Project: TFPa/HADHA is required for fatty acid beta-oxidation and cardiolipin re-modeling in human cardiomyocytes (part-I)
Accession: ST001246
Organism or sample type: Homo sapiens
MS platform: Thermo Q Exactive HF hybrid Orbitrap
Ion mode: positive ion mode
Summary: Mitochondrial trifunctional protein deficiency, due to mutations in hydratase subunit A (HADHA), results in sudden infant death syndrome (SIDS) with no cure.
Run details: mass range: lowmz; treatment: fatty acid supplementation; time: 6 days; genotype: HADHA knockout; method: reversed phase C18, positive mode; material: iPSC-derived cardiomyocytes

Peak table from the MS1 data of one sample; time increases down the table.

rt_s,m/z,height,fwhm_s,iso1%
27,133.0760,4.3e5,2,-
27,291.1012,4.1e5,2,-
27,193.1436,3.8e5,2,-
27,241.1908,3.3e5,3,-
27,173.1172,3.3e5,2,-
27,357.0878,3.2e5,2,-
27,189.1233,3.1e5,2,-
27,138.1277,2.9e5,3,-
27,137.0961,2.9e5,2,-
27,259.2014,2.5e5,2,-
27,235.0979,2.5e5,2,-
27,216.1593,2.3e5,2,-
27,186.1487,1.3e6,2,10
27,198.1488,1.2e6,2,-
27,295.2379,5.3e5,2,25
27,325.2482,5.1e5,2,16
27,231.2065,3.5e5,2,-
27,243.2066,3.3e5,2,-
27,182.1540,2.9e5,2,-
27,221.1645,2.8e5,2,-
27,210.1488,2.7e5,4,-
27,208.1307,2.5e5,2,-
27,228.1594,2.2e5,3,-
27,181.1221,2.0e5,3,-
27,242.1750,1.9e5,3,-
27,288.2167,1.9e5,2,-
28,203.1389,1.8e6,3,9
28,248.1967,5.9e5,2,-
28,235.2169,3.7e5,2,-
28,165.0481,3.2e5,2,-
28,367.1320,2.9e5,2,-
28,203.1212,2.6e5,1,-
28,346.2585,2.5e5,5,-
28,275.2329,2.5e5,2,-
28,200.0701,2.5e5,3,-
28,348.2144,2.2e5,10,-
28,336.2379,2.2e5,2,-
28,146.9802,2.0e5,11,-
28,309.2534,9.4e5,2,21
28,212.1647,8.4e5,3,13
28,251.1852,6.8e5,2,-
28,200.1644,6.0e5,2,-
28,386.1895,5.8e5,2,21
28,230.1750,4.9e5,2,-
28,217.1068,4.7e5,3,-
28,209.2012,3.5e5,2,-
29,149.0233,2.6e6,4,-
29,233.0784,5.4e5,2,-
29,149.0597,5.3e5,2,-
29,159.0303,3.3e5,12,-
29,202.2166,1.9e5,2,-
29,271.1536,1.9e5,2,-
29,350.2300,8.2e5,4,18
29,311.1465,4.1e5,2,-
29,334.2223,3.6e5,2,-
29,306.1909,3.3e5,2,-
29,344.2432,2.6e5,3,-
29,350.2538,1.9e5,10,-
29,289.2484,1.5e6,2,17
29,229.1408,7.5e5,2,-
29,131.1066,7.1e5,2,-
29,266.1726,6.7e5,2,-
29,389.3007,6.0e5,5,23
29,307.2378,4.7e5,2,-
29,366.2250,4.3e5,5,20
30,359.1488,3.6e5,2,-
30,155.1259,2.0e5,2,-
30,214.1795,1.9e5,3,-
30,404.2066,1.3e6,2,27
30,376.1753,9.1e5,2,-
30,323.2692,3.6e5,2,-
30,404.3116,3.0e5,2,-
31,149.0233,2.7e6,4,-
31,326.2324,3.5e5,7,9
31,316.2481,4.4e5,2,-
31,420.3066,2.1e5,2,-
32,360.2742,1.2e6,2,27
32,321.2535,2.7e5,5,-
32,371.2900,2.2e5,9,-
33,257.1681,6.2e5,2,-
33,228.1958,4.5e5,3,18
33,261.1097,4.0e5,2,-
33,290.0744,3.9e5,2,-
33,163.0752,3.1e5,2,-
33,330.2636,7.9e5,4,-
33,332.2793,3.9e5,4,17
33,124.0869,3.8e5,12,-
33,239.1277,3.5e5,2,-
33,283.1803,3.1e5,5,-
33,369.2735,3.1e5,2,-
33,284.1852,2.4e5,2,-
33,377.3377,2.0e5,3,35
34,278.2477,2.1e6,4,18
34,359.3266,1.9e6,4,20
34,375.3215,1.8e6,4,20
34,336.2506,1.6e6,6,16
34,346.1984,4.0e5,2,-
34,368.2794,3.0e5,3,-
34,340.2480,2.2e5,3,-
34,202.1437,2.1e5,3,-
34,366.2635,2.1e5,11,-
34,352.2457,1.1e6,5,19
34,224.1642,4.1e5,3,-
34,345.2035,2.7e5,3,-
34,305.2109,2.0e5,2,-
35,276.2320,7.5e5,4,18
35,308.2217,4.9e5,4,23
35,356.2898,4.8e5,3,-
35,399.3579,4.5e5,3,17
35,236.1676,3.1e5,11,-
35,432.2377,2.2e5,3,-
35,277.2161,2.9e5,3,-
35,351.3004,2.8e5,2,-
36,314.2686,1.1e6,2,17
36,269.2016,5.8e5,4,22
36,259.1472,4.0e5,11,-
36,198.1766,2.2e5,28,-
36,386.2897,1.1e6,3,23
36,391.3164,7.4e5,3,-
36,210.1486,5.2e5,3,-
36,368.2405,3.1e5,3,-
37,373.3059,2.4e6,3,23
37,310.2372,1.2e6,4,20
37,328.2477,1.1e6,2,-
37,350.2299,1.0e6,5,-
37,212.1645,3.5e5,4,-
37,125.9862,3.2e5,10,-
37,278.8931,2.0e5,9,-
37,435.3317,6.6e5,2,-
37,796.5688,2.3e6,2,50
37,398.2403,2.2e6,2,-
37,361.2351,1.9e6,2,-
37,436.3161,1.6e6,2,-
37,773.4921,1.5e6,2,-
37,420.2966,1.3e6,2,-
37,444.2950,8.2e5,3,-
37,233.1118,3.9e5,4,-
37,839.6204,3.9e5,3,-
38,225.1959,2.1e6,2,-
38,383.9730,1.2e6,2,-
38,505.4094,9.6e5,2,-
38,304.2106,4.5e5,3,-
38,220.9343,2.9e5,30,-
39,368.2790,2.1e6,2,-
39,412.3056,2.7e6,2,24
40,335.2386,2.7e5,2,-
40,460.2691,1.7e6,2,25
40,432.2378,1.3e6,2,23
40,415.2113,9.5e5,2,25
40,239.1065,2.0e5,2,-
40,292.2269,1.6e6,2,18
40,355.2953,8.8e5,3,19
40,332.2193,5.1e5,6,18
40,311.2408,2.3e5,3,-
40,295.2459,1.9e5,2,-
41,407.3014,2.0e6,2,25
41,390.2748,4.8e5,1,-
41,124.0870,4.1e5,2,-
41,125.9862,2.4e5,28,-
42,386.2898,6.7e5,1,35
42,428.3844,1.6e6,2,-
42,363.2616,1.2e6,2,-
42,442.4001,5.1e5,2,-
42,385.3173,4.1e5,1,-
42,144.9821,3.8e5,40,-
42,253.0825,3.1e5,2,-
42,330.2637,2.3e5,4,-
42,214.1017,7.6e5,6,-
42,214.0735,2.9e5,5,-
43,214.2521,1.0e6,2,-
43,339.2277,6.2e5,3,15
43,384.2854,5.5e5,4,23
43,403.3891,2.3e5,3,-
43,241.1731,1.6e6,1,-
43,377.3372,1.4e6,2,25
43,194.1152,8.1e5,2,-
43,172.1331,7.9e5,4,13
43,388.3169,6.4e5,2,-
43,354.2613,5.4e5,2,-
43,343.2589,2.5e5,2,-
43,365.2409,2.3e5,4,-
43,363.3002,2.1e5,3,-
44,336.2507,1.9e6,5,20
44,332.2794,1.0e6,2,19
44,288.2895,9.0e5,3,-
44,254.2477,8.6e5,3,-
44,395.2986,8.4e5,1,-
44,230.2477,5.8e5,1,-
44,214.0991,5.4e5,8,-
44,297.2616,4.5e5,4,-
44,272.2581,4.4e5,4,17
44,227.2003,4.2e5,2,-
44,317.3159,3.6e5,3,-
44,391.3162,2.5e5,4,-
44,213.1850,2.2e5,3,-
44,202.1437,2.1e5,3,-
44,401.3737,2.0e5,4,-
44,292.2268,2.7e6,2,20
44,298.2739,2.3e6,3,20
44,280.2632,2.0e6,2,20
44,313.3211,1.8e6,2,-
44,412.3055,1.8e6,2,23
44,261.2211,1.7e6,2,20
44,334.2350,1.7e6,2,20
44,350.2299,1.4e6,2,21
44,375.3215,1.3e6,3,19
44,276.2322,1.1e6,2,-
44,343.3321,9.9e5,1,-
44,270.2425,9.2e5,2,-
44,464.3370,9.1e5,1,-
44,383.3630,7.7e5,2,-
44,340.2948,7.5e5,2,21
44,402.3214,5.8e5,2,-
44,212.1646,5.2e5,2,-
44,436.3040,5.0e5,2,-
44,352.2459,4.0e5,5,29
44,323.3053,3.9e5,3,-
44,385.3423,3.9e5,1,-
44,315.3004,3.8e5,2,-
44,333.3109,3.5e5,2,-
44,305.2587,3.2e5,2,-
44,399.3582,2.6e5,1,-
44,277.2161,2.4e5,2,-
44,334.2147,2.4e5,2,-
44,369.3476,2.4e5,2,-
44,246.1462,2.3e5,1,-
44,358.2956,2.3e5,2,-
44,170.1174,1.9e5,4,-
45,409.2807,2.6e6,2,22
45,396.3107,2.1e6,2,-
45,479.3589,2.0e6,2,29
45,339.3005,1.4e6,2,-
45,437.3119,1.0e6,2,-
45,493.3746,8.9e5,2,-
45,316.2245,6.3e5,2,-
45,320.2559,5.4e5,2,-
45,159.0302,4.0e5,7,-
45,212.0741,2.6e5,18,-
45,356.2894,2.4e5,2,-
45,350.2540,2.6e5,12,-
45,124.0869,4.3e5,20,-
45,278.8931,2.3e5,12,-
46,242.1205,1.9e5,18,-
48,319.2437,3.3e5,5,-
48,416.3271,2.3e5,3,-
49,412.3057,4.2e5,3,-
49,261.2211,3.4e5,5,20
49,214.0799,6.1e5,23,-
50,331.2167,5.5e5,5,-
50,357.3110,2.2e6,5,21
50,334.2351,8.1e5,6,17
50,312.2531,4.0e5,6,23
50,341.2435,3.9e5,6,26
50,386.3012,3.7e5,5,-
50,200.0737,2.8e5,18,-
50,276.2321,2.7e5,6,-
50,356.2906,2.2e5,6,-
50,399.3582,2.0e5,3,-
51,233.1116,3.3e5,5,9
51,188.0548,2.6e5,19,-
51,385.3424,2.6e5,4,-
51,315.2319,2.0e5,2,-
52,163.1328,2.6e6,10,-
52,462.3191,3.4e5,4,25
53,342.3109,1.3e6,10,12
53,277.2162,2.8e5,7,-
53,338.2800,2.0e5,5,-
53,438.3212,2.3e6,4,30
53,336.2301,3.8e5,10,-
53,340.3049,3.1e5,6,-
53,170.0963,2.3e5,18,-
53,146.9803,1.9e5,18,-
53,343.3132,1.9e5,7,-
54,259.1473,3.8e5,20,-
54,224.2006,2.2e5,34,-
54,210.0582,1.9e5,21,-
54,339.3005,1.8e6,8,-
54,316.2251,9.8e5,7,21
54,295.2460,7.5e5,8,-
54,357.3221,3.7e5,9,20
54,381.3473,3.4e5,7,23
54,421.2906,2.8e5,3,-
54,464.3370,2.2e5,8,18
55,420.3103,5.5e5,6,-
55,149.0232,2.7e6,3,-
55,304.2996,2.3e6,3,19
55,530.4525,4.2e5,4,41
55,374.2685,2.1e5,3,-
56,308.2556,2.4e6,3,17
56,220.1306,1.6e6,3,13
56,511.2240,6.5e5,4,34
56,446.3262,6.4e5,3,-
56,344.2581,4.2e5,3,21
56,151.1116,1.9e5,3,-
57,556.2819,8.8e5,3,32
57,228.1957,7.2e5,4,-
57,533.2058,5.3e5,3,36
57,490.3521,4.5e5,3,38
57,507.3763,4.0e5,6,-
57,298.2738,1.3e6,4,19
57,599.5351,2.9e5,2,-
58,245.2262,6.3e5,3,-
58,169.1222,5.6e5,4,-
58,583.5401,5.4e5,3,40
58,633.5166,4.8e5,3,-
58,200.2006,3.5e5,4,-
58,581.5247,2.6e5,2,-
58,170.1537,1.9e5,3,-
58,385.3786,1.8e6,3,21
58,399.3938,6.4e5,3,40
58,617.5223,5.7e5,3,39
58,294.2063,4.9e5,2,-
58,615.5061,4.5e5,3,43
58,371.3627,3.3e5,3,-
58,356.3161,3.2e5,3,-
58,352.2244,2.7e5,6,-
58,457.3631,2.3e5,2,-
58,297.2896,2.1e5,3,-
58,210.1851,2.1e5,2,-
58,438.3188,1.3e6,4,29
58,173.1366,2.5e5,4,-
59,214.1798,3.3e5,4,-
59,496.2771,2.2e5,3,-
59,387.3577,2.7e5,5,-
59,412.3210,2.7e5,3,-
59,450.2904,2.5e5,3,-
59,631.5015,2.0e5,4,-
59,506.3061,1.9e5,3,-
60,172.1330,2.2e6,5,-
60,158.1174,1.1e6,6,-
60,401.3733,1.0e6,6,26
60,152.0472,4.2e5,108,-
60,415.3894,3.5e5,6,-
60,155.1065,3.2e5,4,-
60,422.3734,1.2e6,3,25
60,358.3060,7.8e5,8,-
61,278.2477,7.5e5,8,19
61,206.1150,8.0e5,3,-
61,544.3398,4.2e5,3,26
61,267.1723,2.3e5,2,-
62,214.0739,2.1e5,7,-
62,279.2317,1.3e6,4,20
62,520.3394,7.1e5,3,25
62,613.4912,3.5e5,4,44
62,242.2842,2.0e5,2,-
63,340.2957,1.7e6,4,15
63,397.3787,9.3e5,4,32
63,355.3061,4.2e5,4,-
63,369.3474,3.9e5,4,14
63,334.2140,3.5e5,4,21
63,502.2931,3.1e5,3,-
63,354.3112,2.3e5,5,-
63,220.9344,2.2e5,7,-
64,216.9226,1.9e5,3,-
65,358.2009,5.9e5,2,-
65,313.1431,5.5e5,2,-
65,483.3788,5.0e5,4,-
65,302.1441,2.7e5,6,-
65,335.1249,2.2e5,2,-
66,448.3407,4.0e5,3,-
66,522.2935,3.8e5,3,23
67,464.3341,2.1e6,3,27
67,279.2316,6.9e5,3,-
67,371.2485,3.6e5,2,-
67,193.1223,3.0e5,2,-
67,453.8565,1.9e5,2,-
67,369.3472,1.9e5,3,-
67,268.1938,2.1e6,3,-
67,383.3629,1.3e6,3,-
67,210.1487,8.7e5,3,-
67,184.0995,4.8e5,2,-
67,212.1646,4.5e5,2,-
67,520.3396,3.6e5,2,-
67,307.2168,2.6e5,3,-
67,532.3214,2.4e5,3,-
67,526.3045,2.1e5,3,-
67,185.1073,1.9e5,3,-
67,398.3815,1.9e5,2,-
68,163.1327,2.7e6,10,-
68,466.2924,1.2e6,2,27
68,254.2112,2.6e5,2,-
68,516.2750,1.9e5,3,-
68,284.2945,6.0e5,2,23
68,345.3474,5.3e5,3,-
68,198.1766,2.6e5,14,-
68,488.2748,2.4e5,2,-
68,129.1021,5.0e5,33,-
68,464.3062,3.3e5,2,33
68,167.0127,2.2e5,15,-
69,466.3528,4.0e5,3,-
69,572.3343,2.5e5,2,-
69,398.3046,2.0e5,2,-
70,276.2321,1.9e5,3,-
70,322.2714,1.7e6,3,20
70,386.3261,1.3e6,3,21
70,172.1330,1.2e6,3,9
70,170.1174,8.3e5,3,-
70,194.1172,6.3e5,20,-
70,153.0909,3.5e5,2,-
70,472.3419,2.3e5,5,39
